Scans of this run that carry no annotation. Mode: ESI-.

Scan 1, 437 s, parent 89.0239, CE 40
<peaks>
  60.9924:999
  89.0242:64
</peaks>

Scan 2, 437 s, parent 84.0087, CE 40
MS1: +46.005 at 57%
<peaks>
  68.0010:999
</peaks>

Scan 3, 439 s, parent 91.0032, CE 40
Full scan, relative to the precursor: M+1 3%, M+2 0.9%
<peaks>
  58.3460:794
  65.0140:913
  67.3632:832
  74.5052:999
  85.5905:899
  85.8296:962
</peaks>

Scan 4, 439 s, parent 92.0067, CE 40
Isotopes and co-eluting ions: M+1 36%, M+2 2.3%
<peaks>
  65.0138:999
  72.9928:21
</peaks>

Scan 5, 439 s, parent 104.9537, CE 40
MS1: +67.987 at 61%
<peaks>
  53.4106:792
  55.3396:835
  57.6227:999
  58.0940:727
  81.9934:752
  83.8411:722
  95.6631:813
</peaks>

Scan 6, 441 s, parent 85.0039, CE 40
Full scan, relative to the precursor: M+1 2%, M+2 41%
<peaks>
  57.9928:58
  69.0341:11
  85.0039:999
</peaks>

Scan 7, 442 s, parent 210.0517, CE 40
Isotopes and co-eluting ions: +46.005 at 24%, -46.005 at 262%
<peaks>
  92.0828:999
  128.9625:604
  149.0139:569
  164.8843:597
</peaks>

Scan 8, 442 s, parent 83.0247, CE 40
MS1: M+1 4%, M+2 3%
<peaks>
  68.0010:23
  83.0247:999
</peaks>

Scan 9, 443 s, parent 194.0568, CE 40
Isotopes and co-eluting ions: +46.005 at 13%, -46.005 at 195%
<peaks>
  72.9848:790
  76.0668:794
  87.0805:819
  92.0832:999
</peaks>

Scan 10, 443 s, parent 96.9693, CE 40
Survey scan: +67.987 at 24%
<peaks>
  78.9585:999
  96.9694:153
</peaks>

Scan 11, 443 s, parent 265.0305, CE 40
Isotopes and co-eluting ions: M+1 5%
<peaks>
  68.9952:96
  72.9095:43
  72.9926:40
  92.0830:107
  112.9851:61
  129.0558:999
  197.0420:60
  218.9047:50
</peaks>

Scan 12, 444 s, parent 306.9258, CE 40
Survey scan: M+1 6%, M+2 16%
<peaks>
  50.9492:44
  80.9641:44
  90.9709:342
  102.9571:52
  144.9458:999
  148.9544:85
  193.7658:46
  216.9302:59
</peaks>

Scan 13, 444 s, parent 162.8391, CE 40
<peaks>
  85.8734:23
  92.0819:25
  92.0866:25
  118.9928:147
  162.8390:999
</peaks>

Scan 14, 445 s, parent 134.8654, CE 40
<peaks>
  65.0141:9
  134.8656:999
</peaks>

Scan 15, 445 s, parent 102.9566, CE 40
<peaks>
  57.0340:52
  59.0132:999
  73.0416:23
  74.9615:63
  75.0019:34
  86.9410:23
  92.0857:38
</peaks>

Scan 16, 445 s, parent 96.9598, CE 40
<peaks>
  78.9585:461
  79.9568:46
  96.9600:999
</peaks>

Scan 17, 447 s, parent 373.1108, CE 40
<peaks>
  79.9570:134
  97.0044:187
  102.8907:91
  118.9658:100
  129.0555:999
  133.0526:95
  146.9610:200
  169.0487:164
  238.0192:135
  261.1351:137
</peaks>

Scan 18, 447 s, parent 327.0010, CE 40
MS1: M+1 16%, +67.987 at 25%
<peaks>
  53.9206:47
  92.0823:66
  92.0867:43
  102.9491:54
  118.9660:240
  129.0556:149
  146.9612:999
  185.0141:60
  213.0065:49
  259.0143:154
</peaks>

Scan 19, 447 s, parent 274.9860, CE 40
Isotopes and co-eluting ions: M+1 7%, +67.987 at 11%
<peaks>
  67.0579:97
  102.9487:446
  129.0566:116
  187.0062:999
</peaks>

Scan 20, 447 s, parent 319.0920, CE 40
<peaks>
  65.0928:510
  129.0560:999
  190.0616:560
  254.1115:594
</peaks>

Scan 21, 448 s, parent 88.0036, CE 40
<peaks>
  60.9925:999
  88.0035:459
</peaks>

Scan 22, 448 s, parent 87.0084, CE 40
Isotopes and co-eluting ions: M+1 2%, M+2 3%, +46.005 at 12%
<peaks>
  69.8211:47
  71.1049:48
  87.0084:999
</peaks>

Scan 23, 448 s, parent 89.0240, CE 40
<peaks>
  60.9925:999
  89.0242:86
</peaks>

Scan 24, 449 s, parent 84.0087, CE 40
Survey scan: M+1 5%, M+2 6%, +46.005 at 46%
<peaks>
  68.0010:999
  68.0314:463
</peaks>

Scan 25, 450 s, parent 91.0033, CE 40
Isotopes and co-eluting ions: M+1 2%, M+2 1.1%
<peaks>
  55.2029:999
</peaks>

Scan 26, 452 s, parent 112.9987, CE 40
<peaks>
  68.9952:999
</peaks>

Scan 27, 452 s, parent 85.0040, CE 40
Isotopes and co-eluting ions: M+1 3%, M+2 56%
<peaks>
  57.9928:57
  85.0039:999
</peaks>

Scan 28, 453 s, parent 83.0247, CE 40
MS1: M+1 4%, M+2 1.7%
<peaks>
  68.0010:22
  83.0246:999
</peaks>

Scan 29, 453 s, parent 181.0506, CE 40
<peaks>
  163.0407:393
  170.2055:133
  181.0503:999
</peaks>

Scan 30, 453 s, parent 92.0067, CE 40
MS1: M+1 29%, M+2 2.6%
<peaks>
  65.0139:999
</peaks>

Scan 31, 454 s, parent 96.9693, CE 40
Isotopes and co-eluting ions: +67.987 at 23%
<peaks>
  78.9585:999
  96.9691:159
</peaks>

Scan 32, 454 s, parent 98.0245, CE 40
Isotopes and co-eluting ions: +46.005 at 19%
<peaks>
  78.9585:999
  98.0245:139
</peaks>

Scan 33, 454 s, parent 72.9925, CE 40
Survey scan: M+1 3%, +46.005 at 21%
<peaks>
  72.9927:999
</peaks>

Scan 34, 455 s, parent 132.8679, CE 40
<peaks>
  59.0132:21
  61.0096:12
  61.9363:11
  71.0133:20
  78.9588:13
  87.0080:11
  92.0845:21
  96.9695:19
  132.8680:999
</peaks>

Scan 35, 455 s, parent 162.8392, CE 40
<peaks>
  52.0603:35
  68.9295:28
  92.0823:33
  94.9802:39
  118.9929:313
  129.1256:32
  162.8391:999
</peaks>

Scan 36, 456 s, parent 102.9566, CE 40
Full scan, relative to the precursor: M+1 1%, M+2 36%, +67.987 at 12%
<peaks>
  57.0338:30
  59.0132:999
  59.9536:25
  61.9878:26
  74.9615:62
  75.0086:27
  92.0849:55
</peaks>

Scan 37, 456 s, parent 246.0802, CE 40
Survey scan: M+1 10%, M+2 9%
<peaks>
  59.0130:427
  61.9290:376
  84.0452:911
  87.0084:999
  92.0842:901
</peaks>

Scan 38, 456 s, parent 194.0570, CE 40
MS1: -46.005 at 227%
<peaks>
  50.5880:803
  96.9695:810
  140.0351:908
  144.8035:999
  185.6302:791
</peaks>

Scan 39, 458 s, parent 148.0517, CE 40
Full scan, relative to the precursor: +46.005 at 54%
<peaks>
  61.5371:624
  76.9695:999
  86.0245:707
  94.3730:607
  94.9805:710
  115.3220:675
  128.8138:736
</peaks>

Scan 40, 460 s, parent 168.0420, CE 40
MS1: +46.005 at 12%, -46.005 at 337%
<peaks>
  57.8015:723
  59.5091:700
  61.9877:776
  68.1817:690
  69.0086:999
  109.4796:820
</peaks>

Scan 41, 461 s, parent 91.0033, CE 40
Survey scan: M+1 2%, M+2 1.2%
<peaks>
  51.5600:642
  59.6115:606
  61.5532:555
  61.5811:582
  65.0139:999
  67.0738:611
</peaks>

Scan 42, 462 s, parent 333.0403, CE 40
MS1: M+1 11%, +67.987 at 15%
<peaks>
  62.4035:427
  63.4447:352
  88.1821:387
  93.3218:399
  130.0660:999
  140.8004:397
  150.7428:503
  163.6989:401
  220.0461:413
  287.0372:696
</peaks>

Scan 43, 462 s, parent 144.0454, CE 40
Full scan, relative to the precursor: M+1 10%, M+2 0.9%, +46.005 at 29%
<peaks>
  144.0459:999
</peaks>

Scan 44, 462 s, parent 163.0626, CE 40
<peaks>
  62.0090:86
  118.9930:999
</peaks>

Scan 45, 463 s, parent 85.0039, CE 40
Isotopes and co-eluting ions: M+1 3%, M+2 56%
<peaks>
  57.0339:7
  57.9928:58
  85.0039:999
</peaks>

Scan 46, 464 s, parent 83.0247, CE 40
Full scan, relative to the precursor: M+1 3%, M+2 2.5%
<peaks>
  68.0010:14
  83.0247:999
</peaks>

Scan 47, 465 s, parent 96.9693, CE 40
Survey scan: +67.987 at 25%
<peaks>
  78.9585:999
  96.9694:168
</peaks>

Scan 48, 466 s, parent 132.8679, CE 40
<peaks>
  68.0793:13
  71.0132:17
  76.0114:14
  78.9588:20
  92.0829:20
  96.9695:34
  132.8680:999
</peaks>

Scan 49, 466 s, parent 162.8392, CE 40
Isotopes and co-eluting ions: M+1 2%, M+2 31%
<peaks>
  79.0841:27
  79.9329:26
  92.0846:32
  103.9124:30
  118.9930:256
  119.9596:26
  121.0524:49
  162.8388:999
</peaks>

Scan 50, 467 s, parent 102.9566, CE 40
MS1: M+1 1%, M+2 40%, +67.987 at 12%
<peaks>
  57.0340:49
  59.0133:999
  61.9879:33
  74.9614:114
  82.8666:29
  92.0835:42
</peaks>

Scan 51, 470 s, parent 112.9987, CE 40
<peaks>
  68.9952:999
</peaks>

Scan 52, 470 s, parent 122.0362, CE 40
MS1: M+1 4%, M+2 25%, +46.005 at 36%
<peaks>
  61.9878:999
  111.0272:205
  122.0349:303
</peaks>

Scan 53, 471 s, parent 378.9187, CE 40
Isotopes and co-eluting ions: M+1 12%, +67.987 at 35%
<peaks>
  92.0869:153
  100.0370:133
  118.9662:202
  140.9258:129
  146.9613:999
  174.9561:613
  199.8270:130
  242.0901:135
  343.9227:148
</peaks>

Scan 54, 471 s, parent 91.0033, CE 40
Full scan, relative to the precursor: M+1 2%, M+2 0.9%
<peaks>
  50.6561:776
  62.9567:847
  63.6906:826
  64.2081:888
  79.0121:999
</peaks>

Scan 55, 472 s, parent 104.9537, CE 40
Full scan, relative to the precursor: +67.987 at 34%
<peaks>
  84.9804:933
  100.9690:933
  101.5523:999
</peaks>

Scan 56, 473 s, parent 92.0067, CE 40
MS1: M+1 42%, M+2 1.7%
<peaks>
  65.0139:999
</peaks>

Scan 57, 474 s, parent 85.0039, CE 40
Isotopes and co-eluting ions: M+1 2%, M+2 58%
<peaks>
  57.9928:60
  85.0039:999
</peaks>

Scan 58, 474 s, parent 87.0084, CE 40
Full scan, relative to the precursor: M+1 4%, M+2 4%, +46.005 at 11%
<peaks>
  50.3360:36
  59.3714:48
  72.6404:51
  83.6368:44
  87.0083:999
</peaks>

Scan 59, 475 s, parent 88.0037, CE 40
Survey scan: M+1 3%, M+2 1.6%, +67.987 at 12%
<peaks>
  60.9924:999
  85.0317:59
  88.0034:559
</peaks>

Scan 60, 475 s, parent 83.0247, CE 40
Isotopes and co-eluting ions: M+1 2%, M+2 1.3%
<peaks>
  68.0010:21
  83.0247:999
</peaks>

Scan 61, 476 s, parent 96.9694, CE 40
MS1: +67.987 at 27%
<peaks>
  78.9585:999
  96.9691:157
</peaks>

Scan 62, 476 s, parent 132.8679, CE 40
<peaks>
  56.9391:13
  71.0135:27
  78.9586:19
  92.0848:15
  96.9695:54
  132.8680:999
</peaks>

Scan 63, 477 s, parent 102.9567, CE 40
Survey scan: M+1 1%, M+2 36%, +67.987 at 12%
<peaks>
  57.0338:92
  59.0131:999
  61.9879:55
  74.0237:42
  74.9617:171
  75.0080:52
</peaks>

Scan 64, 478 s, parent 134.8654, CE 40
<peaks>
  53.9160:11
  92.0835:22
  96.9698:12
  134.8656:999
</peaks>

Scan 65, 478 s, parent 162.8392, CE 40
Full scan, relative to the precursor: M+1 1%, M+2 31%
<peaks>
  59.0132:32
  97.9349:26
  118.9928:287
  121.0524:39
  162.8391:999
</peaks>

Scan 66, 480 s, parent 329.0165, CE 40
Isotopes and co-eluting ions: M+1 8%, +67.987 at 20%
<peaks>
  118.9661:449
  131.0713:857
  233.0332:807
  261.0305:999
  263.1857:422
</peaks>

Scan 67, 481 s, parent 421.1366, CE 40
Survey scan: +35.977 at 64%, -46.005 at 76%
<peaks>
  63.9475:776
  64.8898:743
  83.9271:773
  92.0845:999
  127.1357:874
</peaks>

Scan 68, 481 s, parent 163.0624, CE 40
<peaks>
  52.9430:97
  52.9453:103
  57.9390:93
  91.1175:105
  92.0832:225
  94.9805:102
  118.9929:999
</peaks>

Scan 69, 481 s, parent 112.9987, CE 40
<peaks>
  68.9952:999
  84.9904:20
</peaks>

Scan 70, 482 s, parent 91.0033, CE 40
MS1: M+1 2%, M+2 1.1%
<peaks>
  55.1456:891
  65.0141:999
</peaks>

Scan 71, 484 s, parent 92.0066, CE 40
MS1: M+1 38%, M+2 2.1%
<peaks>
  65.0139:999
</peaks>

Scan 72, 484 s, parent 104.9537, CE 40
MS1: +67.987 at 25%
<peaks>
  92.0844:999
</peaks>

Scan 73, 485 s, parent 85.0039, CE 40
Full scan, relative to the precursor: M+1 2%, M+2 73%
<peaks>
  57.9928:58
  85.0039:999
</peaks>

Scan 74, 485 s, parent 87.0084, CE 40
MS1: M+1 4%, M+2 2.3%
<peaks>
  59.9125:43
  87.0083:999
</peaks>

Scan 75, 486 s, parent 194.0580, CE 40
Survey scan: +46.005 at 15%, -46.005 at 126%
<peaks>
  51.3046:408
  68.6941:431
  131.2930:462
  158.0824:999
</peaks>

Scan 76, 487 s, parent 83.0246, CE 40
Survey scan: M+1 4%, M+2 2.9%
<peaks>
  68.0011:8
  83.0246:999
</peaks>

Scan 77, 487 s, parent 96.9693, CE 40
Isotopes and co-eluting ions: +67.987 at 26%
<peaks>
  78.9585:999
  96.9691:163
</peaks>

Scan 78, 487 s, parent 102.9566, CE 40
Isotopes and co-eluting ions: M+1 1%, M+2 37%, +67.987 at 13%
<peaks>
  57.0340:33
  59.0132:999
  61.9878:64
  74.9615:129
  75.0083:61
  79.9706:32
</peaks>

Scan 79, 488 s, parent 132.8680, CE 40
<peaks>
  71.0133:14
  86.0686:19
  92.0827:24
  92.0874:15
  96.9698:68
  132.8679:999
</peaks>

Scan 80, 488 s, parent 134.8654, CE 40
<peaks>
  92.0837:21
  93.0346:30
  134.8656:999
</peaks>

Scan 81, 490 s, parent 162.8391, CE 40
<peaks>
  75.0269:999
  118.9930:92
  162.8389:303
</peaks>

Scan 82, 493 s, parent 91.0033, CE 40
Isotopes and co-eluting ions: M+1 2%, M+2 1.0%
<peaks>
  51.9936:999
  68.4976:986
  82.9480:942
</peaks>

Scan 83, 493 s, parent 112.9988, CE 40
<peaks>
  68.9952:999
</peaks>

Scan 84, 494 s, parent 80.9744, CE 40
<peaks>
  54.8791:999
  64.9134:914
  69.7051:906
</peaks>

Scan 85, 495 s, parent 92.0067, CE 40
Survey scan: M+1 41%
<peaks>
  65.0139:999
</peaks>

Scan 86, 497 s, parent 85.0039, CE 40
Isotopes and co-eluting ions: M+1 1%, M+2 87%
<peaks>
  57.9928:81
  68.0755:11
  71.9955:9
  85.0039:999
</peaks>

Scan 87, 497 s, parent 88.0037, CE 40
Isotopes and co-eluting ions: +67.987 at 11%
<peaks>
  59.0130:69
  60.0711:63
  60.9924:999
  88.0038:659
</peaks>

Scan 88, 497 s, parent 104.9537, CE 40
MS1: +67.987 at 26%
<peaks>
  51.4092:917
  67.2851:894
  80.2269:999
  88.3662:863
  90.0482:923
</peaks>

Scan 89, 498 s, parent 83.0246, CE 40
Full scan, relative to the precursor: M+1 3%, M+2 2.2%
<peaks>
  68.0012:24
  71.0416:5
  83.0247:999
</peaks>

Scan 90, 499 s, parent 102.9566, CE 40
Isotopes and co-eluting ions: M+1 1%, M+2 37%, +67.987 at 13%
<peaks>
  57.0338:49
  59.0132:999
  70.9565:40
  74.9615:97
  75.0037:45
  78.0746:45
  86.8743:50
</peaks>

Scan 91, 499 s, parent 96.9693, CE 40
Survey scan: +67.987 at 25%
<peaks>
  78.9585:999
  96.9694:172
</peaks>

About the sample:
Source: Canis lupus familiaris
Mass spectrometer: Thermo Q Exactive Orbitrap
Preparation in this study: Serum (100 µL) precipitated with 8:1:1 acetonitrile:methanol:acetone, dried, reconstituted in 0.1% formic acid; reversed-phase C18-PFP UHPLC, Q Exactive Orbitrap, positive and negative ESI separate injections.
Material: serum
Run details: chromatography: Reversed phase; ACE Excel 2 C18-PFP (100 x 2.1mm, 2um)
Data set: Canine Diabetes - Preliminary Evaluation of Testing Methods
